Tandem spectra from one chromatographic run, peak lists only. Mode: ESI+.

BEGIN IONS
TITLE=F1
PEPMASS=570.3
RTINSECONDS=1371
168.9 17
197.1 46
259.1 22
296.2 96
303.1 20
307.2 14
317.2 16
335.1 25
345.0 24
349.2 22
353.2 34
377.2 37
426.1 15
450.2 30
468.3 42
486.2 100
551.3 15
552.3 82
END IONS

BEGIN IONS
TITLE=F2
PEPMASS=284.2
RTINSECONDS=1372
127.9 16
128.9 66
141.0 19
143.0 56
154.0 14
155.1 34
169.1 91
171.1 81
178.9 18
186.1 11
196.1 10
197.0 79
199.1 14
212.0 10
214.1 100
256.2 24
266.1 16
284.2 10
END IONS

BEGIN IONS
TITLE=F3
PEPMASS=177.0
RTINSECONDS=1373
103.0 29
106.9 3
116.8 4
120.9 8
131.0 100
135.0 4
145.0 4
148.9 89
159.0 13
177.0 5
END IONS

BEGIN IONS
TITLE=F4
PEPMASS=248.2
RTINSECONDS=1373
78.9 6
80.9 8
86.0 5
90.9 5
92.9 21
99.9 6
104.9 9
106.9 23
119.0 5
121.0 16
132.9 20
142.0 43
147.0 28
149.0 100
166.0 43
167.0 19
175.0 38
192.0 8
END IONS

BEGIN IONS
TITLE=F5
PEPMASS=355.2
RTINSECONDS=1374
146.9 4
149.0 4
160.9 10
161.9 5
163.0 4
176.9 54
179.0 7
186.9 4
192.9 22
215.0 15
267.0 4
281.2 3
295.0 4
305.2 5
313.1 5
323.0 100
327.1 6
337.1 15
END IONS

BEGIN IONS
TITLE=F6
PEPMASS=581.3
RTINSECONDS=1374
177.0 36
179.0 20
192.8 3
198.9 16
200.0 9
201.1 10
215.1 4
286.1 4
289.0 23
301.1 47
323.2 4
355.1 33
377.2 16
457.2 6
478.3 20
479.1 100
562.4 6
563.3 5
END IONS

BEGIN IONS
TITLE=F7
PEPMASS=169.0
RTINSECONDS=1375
108.9 18
111.0 3
123.0 7
128.0 3
129.0 4
140.9 100
150.9 11
153.0 3
153.9 65
169.0 24
END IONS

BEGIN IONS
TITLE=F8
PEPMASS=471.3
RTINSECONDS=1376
269.2 16
271.1 22
281.2 10
296.1 12
297.1 29
299.1 29
304.2 10
314.1 16
324.1 21
325.2 26
332.2 53
342.2 26
356.2 38
370.2 47
372.4 18
397.2 12
398.2 100
415.3 27
END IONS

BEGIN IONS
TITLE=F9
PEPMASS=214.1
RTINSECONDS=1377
107.0 17
129.0 24
141.0 20
142.9 33
144.0 31
154.9 35
158.0 17
169.0 100
171.0 40
171.9 49
173.1 20
178.9 23
185.1 23
186.0 77
196.0 83
197.0 79
199.0 24
214.1 37
END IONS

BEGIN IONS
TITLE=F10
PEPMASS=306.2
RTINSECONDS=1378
167.0 14
173.0 7
205.0 9
207.2 10
224.2 6
233.0 100
244.2 6
248.2 8
250.3 10
260.1 7
265.2 12
266.0 11
278.1 7
279.2 9
288.0 29
289.2 6
292.2 12
306.2 8
END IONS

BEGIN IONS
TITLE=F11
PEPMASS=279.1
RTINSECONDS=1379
94.9 31
109.0 30
122.9 36
135.1 31
146.9 33
149.0 33
151.0 25
173.0 37
191.1 53
195.1 31
209.2 53
221.1 29
223.0 38
238.2 25
243.2 77
250.8 27
261.3 100
279.2 63
END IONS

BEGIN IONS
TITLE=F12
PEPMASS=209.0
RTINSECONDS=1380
107.0 2
120.9 6
131.0 3
135.0 2
144.9 3
149.0 14
151.0 2
152.9 4
163.0 4
167.1 4
167.9 3
173.1 5
176.9 100
180.9 41
191.1 37
194.0 4
END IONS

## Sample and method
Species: Echinacea purpurea
Instrument: LTQ XL
Material: root extract
Title: Analysis of botanicals and botanical supplements by LC-MS/MS-based molecular networking: approaches for annotating plant metabolites and authentication
